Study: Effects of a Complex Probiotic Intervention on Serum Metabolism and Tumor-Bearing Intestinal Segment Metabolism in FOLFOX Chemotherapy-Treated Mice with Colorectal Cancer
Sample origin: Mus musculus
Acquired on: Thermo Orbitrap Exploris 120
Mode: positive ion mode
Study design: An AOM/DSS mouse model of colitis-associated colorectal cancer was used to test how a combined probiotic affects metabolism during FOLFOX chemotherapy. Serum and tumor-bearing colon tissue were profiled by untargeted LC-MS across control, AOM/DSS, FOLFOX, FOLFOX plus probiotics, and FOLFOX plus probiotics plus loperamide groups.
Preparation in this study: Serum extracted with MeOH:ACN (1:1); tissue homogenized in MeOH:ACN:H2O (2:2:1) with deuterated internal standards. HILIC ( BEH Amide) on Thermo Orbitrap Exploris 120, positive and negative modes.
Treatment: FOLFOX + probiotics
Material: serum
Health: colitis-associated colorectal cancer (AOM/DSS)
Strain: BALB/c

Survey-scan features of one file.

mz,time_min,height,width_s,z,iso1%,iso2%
810.915,3.37,3.2e6,4,-,-,-
480.927,3.38,1.7e7,4,1,7,-
398.924,3.38,1.4e7,5,1,9,-
332.952,3.38,1.3e7,6,1,6,-
414.955,3.38,1.0e7,6,1,8,-
668.894,3.38,6.4e6,4,1,9,-
750.897,3.38,6.0e6,3,1,15,-
521.928,3.38,5.3e6,3,1,10,-
520.919,3.38,5.2e6,5,-,-,-
586.891,3.38,5.1e6,4,-,-,-
602.922,3.38,3.9e6,4,-,-,-
615.912,3.38,3.9e6,3,-,-,-
728.913,3.38,3.4e6,4,-,-,-
128.953,3.40,6.6e7,5,1,1,1
250.949,3.40,1.2e7,6,-,-,-
134.019,3.40,5.8e6,3,-,-,-
438.916,3.40,4.8e6,5,1,16,-
298.025,3.40,4.8e6,3,-,-,-
504.888,3.40,4.5e6,5,-,-,-
154.059,3.41,3.7e7,3,1,4,-
176.041,3.41,3.5e7,3,1,5,-
136.048,3.41,1.6e7,3,-,-,-
316.921,3.41,1.2e7,7,1,5,-
258.044,3.41,6.3e6,3,-,-,-
340.047,3.41,6.2e6,3,-,-,-
132.077,3.42,7.3e7,3,1,5,-
422.885,3.42,4.4e6,6,-,-,-
168.946,3.43,5.0e6,5,-,-,-
356.913,3.43,4.5e6,6,1,5,-
274.910,3.44,1.1e7,5,1,3,1
234.918,3.44,9.7e6,6,1,3,1
340.882,3.44,6.9e6,5,1,4,2
446.846,3.44,3.5e6,5,1,6,-
162.112,3.45,2.4e8,3,1,8,1
184.094,3.45,6.3e6,3,1,7,-
380.874,3.45,3.8e6,5,1,3,-
144.102,3.51,5.6e6,4,1,7,-
146.092,3.51,4.7e6,3,1,5,1
116.082,3.51,4.5e6,7,1,5,-
129.066,3.53,4.0e6,4,1,5,-
229.155,3.60,1.8e7,4,1,12,-
148.043,3.61,1.5e7,4,1,5,4
241.095,3.61,5.9e6,3,1,7,-
330.191,3.63,4.4e6,3,1,17,-
110.108,3.64,1.2e7,3,1,4,-
318.191,3.66,9.6e6,3,1,17,2
316.176,3.66,3.4e6,4,1,16,-
146.118,3.69,2.0e7,3,1,7,-
169.058,3.70,5.5e6,5,1,5,-
175.119,3.70,5.3e6,6,1,6,-
176.128,3.70,3.4e6,3,1,9,-
84.044,3.70,3.2e6,4,1,4,-
147.077,3.72,4.5e7,6,1,6,1
130.050,3.72,1.9e7,6,1,6,1
304.176,3.73,1.5e7,2,1,15,-
448.143,3.74,4.5e6,5,1,14,-
258.110,3.75,6.6e8,3,1,9,1
537.195,3.75,2.1e8,3,1,18,4
280.092,3.75,1.3e8,4,1,9,1
160.133,3.75,1.2e8,3,1,8,-
794.298,3.75,2.7e7,2,-,-,-
296.066,3.75,2.4e7,5,1,9,7
515.213,3.75,1.6e7,3,1,18,-
553.169,3.75,1.5e7,3,1,17,10
104.107,3.75,9.4e6,3,1,5,-
221.019,3.75,3.8e6,3,1,5,-
184.073,3.75,3.6e6,3,1,6,-
705.246,3.75,3.3e6,3,-,-,-
505.169,3.76,1.2e7,3,1,15,4
362.084,3.76,9.8e6,3,1,10,2
523.179,3.76,8.1e6,3,1,17,5
226.084,3.77,4.0e7,3,1,8,1
248.066,3.79,1.4e7,4,1,8,-
264.040,3.79,4.3e6,3,1,7,8
147.077,3.80,3.0e7,8,-,-,-
248.113,3.81,4.4e6,3,-,-,-
170.093,3.82,5.1e6,15,1,8,2
290.160,3.85,3.1e7,3,1,14,-
176.103,3.85,3.2e6,8,1,7,1
175.119,3.88,4.9e6,20,-,-,-
262.129,3.89,6.4e6,3,1,12,-
276.144,3.89,5.6e6,3,-,-,-
175.072,3.89,3.3e6,4,1,6,-
242.079,3.95,3.0e7,3,1,7,-
306.155,3.97,4.7e6,3,1,14,-
241.130,4.00,5.9e6,4,1,10,1
261.145,4.02,5.4e6,3,1,12,-
229.119,4.09,3.9e6,4,1,11,-
276.119,4.16,2.1e7,4,1,11,2
147.077,4.17,2.0e7,9,1,6,1
130.050,4.17,8.4e6,8,1,5,1
820.869,4.56,6.4e6,4,2,82,-
156.077,4.74,2.8e7,55,1,7,-
203.150,4.74,8.0e6,15,1,8,-
170.093,4.74,6.3e6,56,1,8,-
133.097,4.82,8.9e6,7,1,6,-
116.071,4.83,5.8e6,15,1,5,-
175.119,4.91,3.8e7,25,1,7,-
147.113,4.95,8.9e6,18,1,7,-
189.160,4.96,1.0e7,12,1,10,-
246.181,4.99,3.4e6,4,1,12,-
116.071,5.02,4.3e6,16,-,-,-
